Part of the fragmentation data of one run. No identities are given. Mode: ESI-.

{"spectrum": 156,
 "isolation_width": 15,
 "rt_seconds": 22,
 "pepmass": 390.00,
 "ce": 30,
 "peakList": [[91.762,36],[128.899,33],[144.868,100],[146.866,86],[148.863,45],[154.898,47],[156.894,27],[164.927,42],[178.823,24],[211.987,32]]}

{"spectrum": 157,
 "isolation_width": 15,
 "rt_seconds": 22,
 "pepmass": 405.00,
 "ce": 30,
 "peakList": [[126.902,31],[136.931,28],[144.868,95],[146.865,100],[146.960,28],[148.862,37],[148.956,26],[154.898,40],[164.927,45],[239.982,32]]}

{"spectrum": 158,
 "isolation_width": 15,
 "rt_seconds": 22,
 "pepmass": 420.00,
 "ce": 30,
 "peakList": [[91.756,45],[126.902,59],[128.899,39],[136.931,46],[144.869,100],[146.866,99],[148.863,50],[154.897,43],[164.926,70],[174.955,44]]}

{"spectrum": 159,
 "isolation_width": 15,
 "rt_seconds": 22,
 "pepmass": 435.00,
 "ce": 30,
 "peakList": [[128.891,20],[144.869,80],[146.865,100],[146.960,48],[148.863,28],[154.898,27],[174.955,47],[201.957,25],[374.397,23],[435.103,21]]}

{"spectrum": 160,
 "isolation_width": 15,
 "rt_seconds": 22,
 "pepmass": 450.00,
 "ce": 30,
 "peakList": [[54.430,14],[136.855,15],[139.354,16],[144.868,100],[146.865,77],[148.863,22],[201.959,25],[213.869,15],[267.548,14],[330.340,16]]}

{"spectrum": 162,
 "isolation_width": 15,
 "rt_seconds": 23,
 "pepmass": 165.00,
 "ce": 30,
 "peakList": [[102.987,14],[108.936,17],[116.927,45],[130.982,16],[136.931,100],[138.928,37],[160.841,62],[162.839,95],[163.839,84],[164.837,86]]}

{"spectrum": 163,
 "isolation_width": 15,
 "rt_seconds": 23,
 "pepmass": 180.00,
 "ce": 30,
 "peakList": [[118.965,51],[125.096,8],[135.044,6],[146.960,100],[154.946,5],[174.955,6]]}

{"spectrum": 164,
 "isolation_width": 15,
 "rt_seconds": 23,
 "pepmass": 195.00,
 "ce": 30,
 "peakList": [[59.012,84],[71.012,61],[72.992,100],[73.028,26],[85.028,66],[101.023,25],[113.023,85],[139.111,41],[160.841,64],[162.838,61]]}

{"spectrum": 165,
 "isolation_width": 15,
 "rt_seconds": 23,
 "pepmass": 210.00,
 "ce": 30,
 "peakList": [[78.917,81],[80.915,83],[98.060,12],[177.902,28],[180.965,25],[183.992,100],[186.914,24],[203.955,18],[208.789,14],[209.787,15]]}

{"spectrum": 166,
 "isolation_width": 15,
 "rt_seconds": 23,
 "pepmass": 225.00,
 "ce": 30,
 "peakList": [[112.921,16],[128.033,26],[144.868,35],[146.866,24],[185.980,100],[187.977,35],[196.943,50],[203.992,26],[219.845,19],[221.842,18]]}

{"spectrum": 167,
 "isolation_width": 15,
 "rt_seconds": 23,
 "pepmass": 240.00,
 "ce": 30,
 "peakList": [[116.927,8],[128.034,34],[128.891,13],[130.888,18],[144.868,23],[146.866,17],[168.014,11],[196.009,12],[201.958,100],[203.955,27]]}

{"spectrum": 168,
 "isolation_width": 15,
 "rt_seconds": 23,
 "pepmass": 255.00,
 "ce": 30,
 "peakList": [[128.034,62],[144.868,25],[146.865,27],[148.863,10],[183.992,69],[201.958,31],[203.955,15],[211.987,100],[219.845,67],[221.842,48]]}

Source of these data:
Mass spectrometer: Thermo Q Exactive Orbitrap
This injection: material: small molecule standard mixes; run type: standard; method: negative ion mode, C18 reversed phase; pulldowngroup: standards; chromatography: Reversed phase; Thermo Hypersil GOLD aQ C18 (100 x 2.1mm,1.9um); sample source: standards (STD)
Data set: The native small molecule interaction landscape of transcription factors and essential enzymes in E. coli
Accession: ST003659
